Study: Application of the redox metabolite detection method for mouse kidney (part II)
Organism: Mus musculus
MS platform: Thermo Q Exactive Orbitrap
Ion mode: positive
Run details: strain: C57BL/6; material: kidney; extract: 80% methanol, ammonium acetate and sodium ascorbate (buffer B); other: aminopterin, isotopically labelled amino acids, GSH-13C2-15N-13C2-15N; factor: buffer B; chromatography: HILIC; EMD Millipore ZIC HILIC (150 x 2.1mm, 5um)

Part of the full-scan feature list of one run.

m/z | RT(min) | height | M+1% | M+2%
178.131 | 2.86 | 9.4e4 | - | -
452.108 | 2.86 | 8.2e4 | - | -
84.396 | 2.86 | 6.4e4 | - | -
188.055 | 2.89 | 3.7e5 | - | -
170.045 | 2.89 | 2.7e5 | - | -
545.461 | 2.89 | 1.7e5 | - | -
158.081 | 2.89 | 1.0e5 | - | -
257.077 | 2.89 | 8.9e4 | - | -
258.070 | 2.89 | 8.7e4 | - | -
216.123 | 2.89 | 7.8e4 | - | -
252.159 | 2.89 | 6.6e4 | - | -
251.123 | 2.91 | 2.8e5 | - | -
822.754 | 2.91 | 1.7e5 | - | -
225.133 | 2.91 | 1.2e5 | - | -
146.045 | 2.91 | 8.3e4 | - | -
407.269 | 2.94 | 2.3e5 | - | -
171.076 | 2.94 | 1.5e5 | - | -
282.118 | 2.94 | 1.3e5 | - | -
311.145 | 2.94 | 7.5e4 | - | -
158.118 | 2.94 | 6.6e4 | - | -
298.097 | 2.96 | 3.1e5 | - | -
330.008 | 2.96 | 1.3e5 | - | -
304.139 | 2.96 | 1.0e5 | - | -
144.102 | 2.96 | 9.5e4 | - | -
211.169 | 2.96 | 8.8e4 | - | -
198.113 | 2.96 | 8.6e4 | - | -
229.082 | 2.96 | 8.3e4 | - | -
134.081 | 2.96 | 7.9e4 | - | -
180.065 | 2.99 | 4.0e5 | - | -
254.087 | 2.99 | 1.3e5 | - | -
74.098 | 2.99 | 1.1e5 | - | -
155.118 | 2.99 | 9.8e4 | - | -
116.107 | 2.99 | 9.0e4 | - | -
422.098 | 2.99 | 8.8e4 | - | -
844.525 | 2.99 | 7.3e4 | - | -
206.066 | 3.01 | 1.8e5 | - | -
230.102 | 3.01 | 1.1e5 | - | -
190.050 | 3.01 | 9.2e4 | - | -
169.097 | 3.04 | 2.7e5 | - | -
149.013 | 3.04 | 1.4e5 | - | -
167.107 | 3.04 | 1.2e5 | - | -
139.123 | 3.04 | 1.1e5 | - | -
116.071 | 3.04 | 9.7e4 | - | -
227.055 | 3.04 | 9.7e4 | - | -
262.111 | 3.04 | 7.5e4 | - | -
275.160 | 3.04 | 7.1e4 | - | -
516.426 | 3.06 | 5.1e5 | - | -
544.458 | 3.06 | 3.8e5 | - | -
245.149 | 3.06 | 2.3e5 | - | -
198.076 | 3.06 | 1.5e5 | - | -
275.106 | 3.06 | 1.3e5 | - | -
233.059 | 3.06 | 1.2e5 | - | -
285.200 | 3.06 | 9.8e4 | - | -
135.080 | 3.06 | 7.7e4 | - | -
81.730 | 3.06 | 7.7e4 | - | -
120.089 | 3.06 | 7.2e4 | - | -
86.951 | 3.06 | 7.0e4 | - | -
568.340 | 3.06 | 7.0e4 | - | -
369.352 | 3.06 | 6.7e4 | - | -
176.055 | 3.09 | 5.4e5 | - | -
366.212 | 3.09 | 2.0e5 | - | -
127.112 | 3.09 | 1.8e5 | - | -
304.212 | 3.09 | 1.3e5 | - | -
296.098 | 3.09 | 1.0e5 | - | -
409.183 | 3.09 | 1.0e5 | - | -
144.927 | 3.09 | 6.6e4 | - | -
156.138 | 3.09 | 5.6e4 | - | -
191.066 | 3.11 | 4.7e5 | 19 | -
238.094 | 3.11 | 2.5e5 | - | -
137.071 | 3.11 | 1.3e5 | - | -
208.154 | 3.11 | 1.1e5 | - | -
144.138 | 3.11 | 9.4e4 | - | -
185.056 | 3.11 | 7.7e4 | - | -
253.191 | 3.14 | 4.5e5 | - | -
130.050 | 3.14 | 2.3e5 | - | -
159.040 | 3.14 | 2.1e5 | - | -
304.300 | 3.14 | 1.4e5 | - | -
118.086 | 3.14 | 9.8e4 | - | -
226.098 | 3.14 | 6.7e4 | - | -
927.819 | 3.14 | 6.5e4 | - | -
170.118 | 3.16 | 1.8e5 | - | -
158.045 | 3.16 | 8.5e4 | - | -
115.964 | 3.16 | 8.0e4 | - | -
349.124 | 3.16 | 7.8e4 | - | -
793.561 | 3.16 | 7.5e4 | - | -
215.158 | 3.16 | 7.3e4 | - | -
774.600 | 3.16 | 6.6e4 | - | -
517.430 | 3.19 | 1.9e5 | - | -
262.165 | 3.19 | 1.7e5 | - | -
238.020 | 3.19 | 1.5e5 | - | -
262.092 | 3.19 | 1.1e5 | - | -
177.149 | 3.19 | 8.4e4 | - | -
213.160 | 3.19 | 7.4e4 | - | -
90.055 | 3.21 | 5.2e5 | - | -
203.139 | 3.21 | 2.2e5 | - | -
157.061 | 3.21 | 1.8e5 | - | -
131.016 | 3.21 | 1.8e5 | - | -
136.039 | 3.21 | 1.6e5 | - | -
291.118 | 3.21 | 1.4e5 | - | -
80.049 | 3.21 | 1.1e5 | - | -
201.087 | 3.21 | 1.1e5 | - | -
416.374 | 3.21 | 1.0e5 | - | -
233.186 | 3.21 | 9.9e4 | - | -
142.123 | 3.21 | 8.1e4 | - | -
835.666 | 3.21 | 7.3e4 | - | -
134.045 | 3.23 | 1.9e5 | - | -
79.042 | 3.23 | 1.8e5 | - | -
244.154 | 3.23 | 1.7e5 | - | -
154.097 | 3.23 | 1.6e5 | - | -
186.112 | 3.23 | 9.9e4 | - | -
188.129 | 3.23 | 9.4e4 | - | -
217.034 | 3.23 | 6.4e4 | - | -
123.059 | 3.26 | 3.9e5 | - | -
150.038 | 3.26 | 3.1e5 | - | -
154.050 | 3.26 | 1.5e5 | - | -
307.223 | 3.26 | 9.1e4 | - | -
269.149 | 3.26 | 7.4e4 | - | -
149.046 | 3.28 | 3.5e5 | - | -
103.956 | 3.28 | 1.6e5 | - | -
216.087 | 3.28 | 9.3e4 | - | -
107.070 | 3.28 | 9.0e4 | - | -
146.081 | 3.31 | 3.7e5 | - | -
302.196 | 3.31 | 2.3e5 | - | -
233.150 | 3.31 | 1.4e5 | - | -
206.048 | 3.31 | 1.3e5 | - | -
141.102 | 3.31 | 1.2e5 | - | -
178.053 | 3.31 | 1.2e5 | - | -
428.189 | 3.31 | 1.0e5 | - | -
124.097 | 3.31 | 9.6e4 | - | -
291.064 | 3.31 | 9.2e4 | - | -
248.113 | 3.31 | 9.0e4 | - | -
234.134 | 3.31 | 8.9e4 | - | -
737.579 | 3.31 | 8.8e4 | - | -
86.060 | 3.31 | 8.0e4 | - | -
684.203 | 3.31 | 7.8e4 | - | -
103.047 | 3.31 | 6.1e4 | - | -
234.097 | 3.33 | 5.1e5 | - | -
900.802 | 3.33 | 3.8e5 | - | -
848.770 | 3.33 | 3.8e5 | - | -
170.092 | 3.33 | 3.2e5 | - | -
188.092 | 3.33 | 2.0e5 | - | -
236.998 | 3.33 | 1.8e5 | - | -
128.953 | 3.33 | 1.8e5 | - | -
572.489 | 3.33 | 1.5e5 | - | -
451.265 | 3.33 | 1.4e5 | - | -
263.102 | 3.33 | 1.2e5 | - | -
264.107 | 3.33 | 1.2e5 | - | -
297.058 | 3.33 | 1.2e5 | - | -
148.097 | 3.33 | 9.8e4 | - | -
852.795 | 3.33 | 8.3e4 | - | -
102.055 | 3.33 | 8.0e4 | - | -
172.060 | 3.33 | 6.2e4 | - | -
242.223 | 3.33 | 6.1e4 | - | -
89.107 | 3.33 | 5.4e4 | - | -
524.234 | 3.33 | 5.1e4 | - | -
278.150 | 3.36 | 3.2e5 | - | -
903.821 | 3.36 | 3.0e5 | - | -
161.092 | 3.36 | 2.4e5 | - | -
428.121 | 3.36 | 1.5e5 | - | -
315.071 | 3.36 | 1.5e5 | - | -
360.129 | 3.36 | 1.4e5 | - | -
171.186 | 3.36 | 9.4e4 | - | -
927.821 | 3.36 | 8.4e4 | - | -
196.133 | 3.36 | 8.1e4 | - | -
322.107 | 3.36 | 7.4e4 | - | -
896.770 | 3.36 | 6.0e4 | - | -
233.092 | 3.38 | 5.1e5 | - | -
251.090 | 3.38 | 9.3e4 | - | -
221.154 | 3.38 | 8.1e4 | - | -
177.041 | 3.38 | 6.4e4 | - | -
141.066 | 3.41 | 4.2e5 | - | -
269.095 | 3.41 | 2.0e5 | - | -
419.111 | 3.41 | 7.8e4 | - | -
357.283 | 3.41 | 7.1e4 | - | -
281.149 | 3.41 | 7.1e4 | - | -
144.928 | 3.41 | 6.2e4 | - | -
151.012 | 3.41 | 5.9e4 | - | -
144.066 | 3.43 | 1.6e5 | - | -
73.065 | 3.43 | 5.8e4 | - | -
250.188 | 3.43 | 5.6e4 | - | -
267.050 | 3.46 | 7.1e4 | - | -
267.118 | 3.46 | 5.0e4 | - | -
139.050 | 3.48 | 5.3e5 | - | -
116.071 | 3.48 | 2.4e5 | - | -
611.185 | 3.48 | 7.2e4 | - | -
195.077 | 3.48 | 6.0e4 | - | -
313.176 | 3.48 | 5.9e4 | - | -
127.075 | 3.48 | 5.8e4 | - | -
301.095 | 3.51 | 1.1e5 | - | -
438.093 | 3.51 | 9.1e4 | - | -
205.086 | 3.51 | 6.6e4 | - | -
726.561 | 3.51 | 4.5e4 | - | -
902.817 | 3.53 | 4.7e5 | - | -
121.040 | 3.53 | 3.2e5 | - | -
214.071 | 3.53 | 1.1e5 | - | -
260.076 | 3.53 | 9.7e4 | - | -
147.076 | 3.53 | 8.6e4 | - | -
266.139 | 3.53 | 7.3e4 | - | -
186.196 | 3.53 | 7.0e4 | - | -
278.269 | 3.53 | 6.6e4 | - | -
